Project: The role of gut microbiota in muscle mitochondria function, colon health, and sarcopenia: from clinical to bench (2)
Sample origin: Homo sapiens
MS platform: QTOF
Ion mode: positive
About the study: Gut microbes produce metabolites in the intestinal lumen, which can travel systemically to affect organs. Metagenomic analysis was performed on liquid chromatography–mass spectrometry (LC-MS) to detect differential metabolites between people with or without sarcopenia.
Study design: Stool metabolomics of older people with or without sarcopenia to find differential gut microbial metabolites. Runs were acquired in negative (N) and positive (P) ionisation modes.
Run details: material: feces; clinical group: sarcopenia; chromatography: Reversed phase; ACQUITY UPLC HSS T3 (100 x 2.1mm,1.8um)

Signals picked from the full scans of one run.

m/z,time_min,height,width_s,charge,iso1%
245.115,4.61,5.7e2,4,-,-
163.006,4.61,5.1e2,3,-,-
91.055,4.61,3.3e2,3,-,-
151.096,4.62,1.0e3,4,-,-
301.155,4.62,8.6e2,4,-,-
133.086,4.62,5.9e2,4,-,-
325.153,4.62,5.4e2,6,-,-
94.041,4.62,4.5e2,180,-,-
363.178,4.62,3.3e2,11,-,-
211.133,4.63,5.8e2,11,-,-
224.186,4.63,5.6e2,4,-,-
269.136,4.64,6.2e2,3,-,-
99.044,4.64,4.0e2,3,-,-
179.106,4.65,4.3e2,3,-,-
383.167,4.65,4.3e2,2,-,-
322.166,4.65,4.2e2,2,-,-
339.178,4.65,3.9e2,10,-,-
307.152,4.65,3.3e2,10,-,-
312.217,4.66,9.1e2,3,-,-
302.102,4.66,5.3e2,2,-,-
337.162,4.66,4.7e2,14,-,-
175.028,4.66,3.5e2,4,-,-
346.259,4.66,3.2e2,2,-,-
262.981,4.66,4.1e2,3,-,-
291.195,4.66,2.6e2,3,-,-
251.163,4.67,5.5e2,2,-,-
349.198,4.67,4.3e2,17,-,-
326.211,4.68,1.2e3,2,1,25
589.300,4.68,1.1e3,3,1,41
127.015,4.68,5.8e2,2,-,-
183.079,4.69,1.5e3,3,-,-
205.060,4.69,1.0e3,3,-,-
155.047,4.69,8.3e2,2,-,-
315.136,4.72,7.7e2,8,-,-
635.280,4.72,4.8e2,5,-,-
267.120,4.72,2.8e2,2,-,-
357.117,4.74,4.5e2,3,-,-
341.147,4.75,1.5e3,3,-,-
595.334,4.75,5.6e2,12,-,-
130.159,4.77,2.5e2,4,-,-
493.388,4.78,5.8e2,2,-,-
590.304,4.78,4.6e2,9,-,-
589.300,4.81,9.1e2,14,-,-
321.144,4.81,4.7e2,3,-,-
444.295,4.81,4.6e2,7,-,-
262.981,4.81,3.6e2,3,-,-
420.273,4.82,7.9e2,6,-,-
301.118,4.83,5.1e2,3,-,-
391.283,4.85,7.9e2,3,-,-
373.273,4.85,6.9e2,2,-,-
643.309,4.85,4.2e2,2,-,-
175.028,4.86,3.0e2,5,-,-
279.157,4.87,3.3e2,4,-,-
312.217,4.87,3.2e2,2,-,-
319.128,4.88,8.3e2,2,-,-
211.133,4.88,3.5e2,3,-,-
265.141,4.89,3.0e2,3,-,-
102.969,4.89,2.7e2,9,-,-
281.175,4.89,2.5e2,5,-,-
300.216,4.92,4.5e2,7,-,-
130.159,4.92,3.8e2,7,-,-
403.162,4.93,1.2e3,2,-,-
285.148,4.93,9.7e2,3,-,-
107.049,4.93,7.0e2,3,-,-
240.123,4.93,6.2e2,3,-,-
336.253,4.93,5.9e2,6,-,-
194.081,4.93,5.4e2,3,-,-
232.095,4.94,9.3e2,3,-,-
351.191,4.96,5.2e2,5,-,-
308.221,4.96,4.8e2,5,-,-
173.961,4.96,3.6e2,4,-,-
422.289,4.96,3.5e2,2,-,-
363.178,4.98,2.7e2,6,-,-
336.217,4.99,1.4e3,4,-,-
307.189,5.00,6.4e2,12,-,-
394.204,5.00,4.9e2,5,-,-
186.119,5.00,4.8e2,55,-,-
277.140,5.00,3.6e2,10,-,-
213.149,5.00,5.5e2,50,-,-
211.133,5.00,3.9e2,10,-,-
257.080,5.01,7.4e2,3,-,-
221.115,5.01,3.8e2,31,-,-
193.122,5.01,3.6e2,9,-,-
293.136,5.02,2.7e2,4,-,-
107.967,5.03,3.2e2,13,-,-
396.271,5.04,7.4e2,3,-,-
432.274,5.04,5.5e2,5,-,-
373.273,5.04,3.9e2,2,-,-
99.044,5.04,3.5e2,11,-,-
331.165,5.05,7.7e2,4,-,-
102.969,5.05,3.1e2,5,-,-
85.029,5.05,3.4e2,4,-,-
243.158,5.06,4.9e2,5,-,-
291.195,5.06,3.0e2,10,-,-
259.939,5.06,2.6e2,4,-,-
195.138,5.07,9.0e2,44,-,-
355.166,5.07,4.1e2,2,-,-
398.289,5.07,3.5e2,2,-,-
351.215,5.07,3.2e2,5,-,-
387.189,5.08,8.4e2,3,-,-
